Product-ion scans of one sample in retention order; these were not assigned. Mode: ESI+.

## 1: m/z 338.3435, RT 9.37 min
338.3462, 100 / 336.1819, 9 / 321.2870, 15 / 317.1414, 9 / 304.1588, 13 / 293.2095, 27 / 277.2691, 11 / 249.1084, 13 / 247.1669, 10 / 201.1275, 13 / 149.1381, 20 / 133.0998, 21 / 123.0777, 20 / 117.1084, 15 / 114.0876, 28 / 100.0784, 28 / 97.0637, 5

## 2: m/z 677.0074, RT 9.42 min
465.3358, 3 / 350.2654, 3 / 349.2590, 9 / 292.2188, 5 / 291.2168, 19 / 234.1808, 6 / 233.1741, 29 / 231.1934, 13 / 176.1392, 7 / 175.1326, 67 / 174.1570, 9 / 173.1534, 100 / 159.1364, 7 / 118.0944, 8 / 117.0919, 68 / 116.1137, 4 / 115.1121, 57 / 115.0749, 7 / 101.0940, 3

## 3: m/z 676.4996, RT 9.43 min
465.3416, 6 / 407.2961, 13 / 349.2590, 10 / 309.2302, 4 / 292.2176, 5 / 291.2141, 26 / 234.1764, 5 / 233.1766, 44 / 232.1968, 3 / 231.1938, 18 / 231.1568, 4 / 191.1683, 3 / 176.1384, 7 / 175.1325, 77 / 174.1559, 8 / 173.1532, 100 / 173.1189, 4 / 159.1380, 4 / 135.1024, 4 / 118.0945, 7 / 117.0905, 79 / 116.1154, 4 / 115.1114, 62 / 115.0755, 23 / 101.0968, 5 / 99.0797, 4

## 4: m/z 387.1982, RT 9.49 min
387.1988, 100 / 385.2980, 32 / 385.2536, 16 / 385.1800, 27 / 367.3646, 22 / 349.2036, 32 / 329.1217, 16 / 301.1076, 21 / 299.1688, 21 / 263.2333, 13 / 251.0051, 21 / 241.0635, 9 / 225.0404, 47 / 223.0584, 7 / 209.1432, 17 / 167.0684, 11 / 141.1292, 26 / 139.0732, 21 / 124.0879, 27

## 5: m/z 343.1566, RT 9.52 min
341.3662, 19 / 341.2836, 17 / 341.1953, 22 / 341.1591, 34 / 326.2965, 16 / 323.2134, 11 / 303.0623, 27 / 296.1776, 14 / 283.2398, 12 / 283.1538, 18 / 281.2455, 19 / 267.1933, 18 / 250.1465, 20 / 249.1801, 16 / 242.1131, 6 / 207.1024, 24 / 167.1030, 21 / 163.1030, 27 / 163.0756, 100 / 135.0763, 27 / 129.0880, 21 / 99.0828, 28

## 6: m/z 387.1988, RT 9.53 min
387.1992, 100 / 385.2624, 24 / 385.1875, 14 / 369.2314, 9 / 339.3532, 18 / 327.1194, 6 / 309.2043, 10 / 305.1719, 7 / 297.1081, 8 / 294.1920, 11 / 211.1745, 14 / 209.1194, 19 / 195.1011, 23 / 167.0548, 7 / 165.1310, 12 / 157.9023, 3 / 115.0798, 20

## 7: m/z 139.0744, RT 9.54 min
139.0781, 100 / 122.1061, 30

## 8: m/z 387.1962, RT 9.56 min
387.1978, 100 / 385.2592, 24 / 385.2346, 17 / 369.3172, 14 / 369.0482, 12 / 367.3394, 10 / 345.0343, 9 / 341.1868, 23 / 326.9934, 7 / 309.3415, 5 / 294.2061, 9 / 284.1511, 9 / 283.0275, 12 / 277.2206, 9 / 265.2155, 12 / 253.1451, 10 / 223.1334, 13 / 203.1844, 16 / 181.1855, 11 / 139.1158, 19 / 124.0859, 15

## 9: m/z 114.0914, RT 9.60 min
114.0909, 100 / 86.0619, 12

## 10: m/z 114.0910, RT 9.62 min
114.2691, 2 / 114.1253, 16 / 114.0914, 100 / 114.0528, 12

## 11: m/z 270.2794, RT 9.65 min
270.2762, 100 / 258.0016, 17 / 252.1594, 11 / 211.1737, 11 / 195.1414, 14 / 193.1250, 14 / 184.1021, 9 / 179.1059, 14 / 158.1585, 12 / 137.0980, 24 / 136.1220, 10

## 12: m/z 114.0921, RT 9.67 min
114.0907, 100 / 96.0791, 9

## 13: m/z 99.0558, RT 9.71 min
99.0545, 100 / 80.9326, 5

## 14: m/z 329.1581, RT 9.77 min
329.1580, 100 / 327.2977, 6 / 327.1800, 8 / 313.2084, 4 / 313.1808, 5 / 311.1862, 9 / 294.2421, 7 / 269.2455, 13 / 265.1905, 12 / 263.1569, 7 / 255.1137, 10 / 253.1799, 8 / 251.1186, 11 / 247.2337, 8 / 239.1691, 12 / 230.1419, 6 / 215.1717, 2 / 197.1265, 10 / 196.8636, 13 / 193.1611, 9 / 181.0859, 6 / 137.0950, 10 / 133.0989, 4 / 111.0856, 15 / 102.0917, 9 / 98.9829, 9 / 97.0653, 9

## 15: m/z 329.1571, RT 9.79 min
329.1564, 100 / 327.1760, 15 / 327.0683, 2 / 283.2862, 9 / 267.1480, 2 / 256.9835, 12 / 209.1491, 6 / 208.1696, 7 / 199.1354, 8 / 193.1616, 16 / 166.1284, 8 / 161.0687, 9 / 139.1050, 2 / 138.0622, 10 / 137.0985, 14 / 127.0728, 9 / 97.0602, 10

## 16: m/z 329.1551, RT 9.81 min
329.1555, 100 / 327.1921, 18 / 292.1093, 23 / 291.1998, 25 / 283.1466, 25 / 276.2052, 31 / 263.2050, 19 / 253.1969, 25 / 251.2055, 28 / 217.0356, 38 / 209.1181, 21 / 191.1429, 10 / 183.0607, 40 / 161.1056, 9 / 141.0932, 26 / 137.0540, 34

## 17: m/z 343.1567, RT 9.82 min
341.2679, 48 / 341.2303, 12 / 341.1859, 30 / 307.1905, 12 / 305.2451, 19 / 267.1181, 13 / 243.1336, 12 / 187.1479, 15 / 181.0835, 13 / 171.1132, 18 / 167.8536, 4 / 164.0278, 5 / 163.0751, 100 / 162.0886, 19 / 99.0426, 23

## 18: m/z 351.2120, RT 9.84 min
351.2139, 100 / 349.2799, 11 / 349.1948, 26 / 349.1350, 9 / 312.3317, 13 / 293.2080, 7 / 284.2360, 8 / 280.1225, 10 / 217.0444, 13 / 215.1327, 16 / 191.0859, 12 / 185.1322, 9 / 166.1334, 15 / 123.1154, 10

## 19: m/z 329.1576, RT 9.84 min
329.1565, 100 / 327.1371, 10 / 312.1570, 10 / 311.2850, 8 / 269.2450, 9 / 263.8925, 13 / 256.1310, 11 / 235.8951, 8 / 210.1433, 14 / 174.9963, 17 / 148.1252, 5 / 95.0490, 16

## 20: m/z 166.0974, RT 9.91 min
166.1008, 100 / 148.0865, 7 / 125.0774, 11 / 124.0922, 4 / 124.0487, 4

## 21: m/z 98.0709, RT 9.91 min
98.0699, 100 / 97.1281, 5 / 97.0759, 79

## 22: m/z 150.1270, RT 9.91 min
150.1273, 100 / 122.0992, 6

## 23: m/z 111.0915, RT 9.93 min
111.0886, 100 / 98.9624, 30 / 98.0104, 20

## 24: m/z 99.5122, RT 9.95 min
97.0086, 100 / 92.9998, 31 / 90.9468, 29 / 87.0052, 33

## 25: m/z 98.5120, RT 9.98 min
96.0088, 18 / 90.9456, 54 / 88.0340, 18 / 88.0023, 5 / 87.0042, 100 / 83.9313, 12 / 77.9978, 18

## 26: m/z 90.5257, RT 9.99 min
88.0229, 17 / 87.0053, 100 / 86.9427, 17 / 77.9966, 8

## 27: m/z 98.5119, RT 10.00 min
96.0089, 25 / 88.0042, 18 / 87.0039, 100 / 82.9957, 5 / 78.0028, 7

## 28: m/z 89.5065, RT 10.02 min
87.0042, 100 / 77.9995, 17

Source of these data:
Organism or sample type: Homo sapiens
Mass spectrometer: maXis
Preparation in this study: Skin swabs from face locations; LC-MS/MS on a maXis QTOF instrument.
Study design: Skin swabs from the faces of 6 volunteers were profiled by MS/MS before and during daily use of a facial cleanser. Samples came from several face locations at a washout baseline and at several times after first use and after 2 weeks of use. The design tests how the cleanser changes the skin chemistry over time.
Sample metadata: material: facial skin swab; treatment: Colgate facial cleanser; time: day 1, 8 hours after first use
Title: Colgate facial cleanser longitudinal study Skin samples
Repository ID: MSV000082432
